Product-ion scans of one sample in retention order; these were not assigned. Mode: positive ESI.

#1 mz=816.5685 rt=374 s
- >40%: 758.5687
- 10-40%: 184.0736

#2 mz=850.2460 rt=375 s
- >40%: 850.2521,355.0703,371.1029
- 10-40%: 445.1184,429.0847,815.2122,341.0184,281.0514
- <10%: 184.0736,577.1310,503.0904,297.0838,815.2424,792.5959

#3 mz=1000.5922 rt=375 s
- >40%: 806.5667
- 10-40%: 1000.5891
- <10%: 184.0749,758.5582

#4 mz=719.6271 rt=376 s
- >40%: 184.0736
- 10-40%: 185.0767,186.0773
- <10%: 701.5891,124.9991

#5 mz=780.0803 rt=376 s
- >40%: 759.5718,758.5696,184.0741,760.5741
- 10-40%: 721.4771,185.0777,597.4878
- <10%: 575.5066,761.5746,125.0016

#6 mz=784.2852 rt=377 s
- >40%: 184.0739
- 10-40%: 185.0766,186.0782
- <10%: 782.0578,125.0004

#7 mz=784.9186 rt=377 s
- >40%: 184.0739
- 10-40%: 185.0768,186.0782
- <10%: 782.0519,125.0000

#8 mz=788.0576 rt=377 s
- >40%: 782.5718,184.0728,759.5662
- 10-40%: 783.5822,784.5891,758.5704,758.5464,603.5442,185.0740,186.0800,783.5576
- <10%: 759.6150,187.0785,603.5065

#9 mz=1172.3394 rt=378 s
- >40%: 804.5557,782.5716,758.5703
- 10-40%: 1172.3324,780.5587,759.5618,184.0710,780.5223,760.5949,828.5403
- <10%: 793.5980,783.5793,621.5173,781.5530

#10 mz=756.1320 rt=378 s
- >40%: 184.0734
- <10%: 185.0787,125.0018,494.3335

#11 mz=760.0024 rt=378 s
- >40%: 184.0740
- 10-40%: 185.0765
- <10%: 125.0008,757.1403,86.0981,184.9636,186.0781,497.3419

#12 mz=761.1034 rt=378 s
- >40%: 184.0743
- 10-40%: 185.0770,186.0786
- <10%: 125.0006,758.1398,86.0978

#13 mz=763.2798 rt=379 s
- >40%: 184.0721,186.0779,185.0764
- 10-40%: 187.0821
- <10%: 188.0841,760.6019,761.1392,125.0005

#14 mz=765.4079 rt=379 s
- >40%: 624.5056,580.5376
- 10-40%: 623.5031
- <10%: 579.5344

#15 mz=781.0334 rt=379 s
- >40%: 721.4821,597.4833,184.0728,722.4817,760.5704
- 10-40%: 759.5683,598.4908,575.5029,758.5674,761.5696,146.9816,761.5957,576.5039,185.0784

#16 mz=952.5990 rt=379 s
- >40%: 758.5690
- 10-40%: 952.6005,184.0737

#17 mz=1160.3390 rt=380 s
- >40%: 780.5457,758.5666,804.5507,1160.3352
- 10-40%: 782.5695,781.5547,759.5693,184.0737
- <10%: 721.4838,782.5383,597.4941,782.6011,621.4851,745.4764

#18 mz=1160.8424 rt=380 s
- >40%: 780.5503,758.5694,782.5667,804.5536,1160.8354,781.5574
- 10-40%: 759.5693,783.5677,184.0724,805.5432,721.4676
- <10%: 805.5712,760.5862,745.4887

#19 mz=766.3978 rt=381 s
- >40%: 758.5695,184.0735
- 10-40%: 625.5085,581.5405,580.5373
- <10%: 579.5285,624.5047

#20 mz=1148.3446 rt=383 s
- >40%: 780.5505,758.5653
- 10-40%: 1148.3387,759.5718
- <10%: 184.0739,721.4753,781.5538,597.4863,746.5643,760.5812,784.5724

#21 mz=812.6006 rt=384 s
- >40%: 812.5962
- 10-40%: 627.5336,184.0732
- <10%: 185.0762,186.0785,341.3060,754.5748,810.0039,753.4837,187.0815

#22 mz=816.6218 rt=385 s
- >40%: 758.5690
- 10-40%: 816.6117,184.0740

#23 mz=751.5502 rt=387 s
- >40%: 579.5340,751.5463
- 10-40%: 610.5250
- <10%: 693.5612,184.0726,327.2878,362.2784,749.1559,746.5667,360.2646,361.2773,392.2904,361.2630

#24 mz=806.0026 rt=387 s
- >40%: 184.0729,785.5853,784.5820,747.4937,623.4972
- 10-40%: 786.5959,747.5651,601.5142
- <10%: 185.0759,146.9821,803.9650,746.5657,758.5682,522.3668

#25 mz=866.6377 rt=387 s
- >40%: 808.5835
- 10-40%: 866.6361,184.0733

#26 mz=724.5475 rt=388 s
- >40%: 583.5075,337.2741
- 10-40%: 388.2599,335.2596
- <10%: 390.2832,460.2816,575.5045

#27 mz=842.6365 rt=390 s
- >40%: 784.5836
- 10-40%: 842.6371,184.0745

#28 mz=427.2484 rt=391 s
- >40%: 427.2536
- 10-40%: 179.0014,164.9890,247.0651
- <10%: 194.9973,261.0835,180.9825,329.1568,263.0589,178.9611,345.1737,184.0736,227.1755,205.0253

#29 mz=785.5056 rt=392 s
- >40%: 184.0747
- 10-40%: 185.0771,783.0718
- <10%: 125.0013,184.9645,86.0988,497.3416,184.8514,496.3395,602.5236

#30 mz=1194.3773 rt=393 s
- >40%: 784.5824,785.5874
- 10-40%: 786.5853
- <10%: 808.5892,184.0742,796.5844,809.5907,1177.3851

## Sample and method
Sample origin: Homo sapiens
Study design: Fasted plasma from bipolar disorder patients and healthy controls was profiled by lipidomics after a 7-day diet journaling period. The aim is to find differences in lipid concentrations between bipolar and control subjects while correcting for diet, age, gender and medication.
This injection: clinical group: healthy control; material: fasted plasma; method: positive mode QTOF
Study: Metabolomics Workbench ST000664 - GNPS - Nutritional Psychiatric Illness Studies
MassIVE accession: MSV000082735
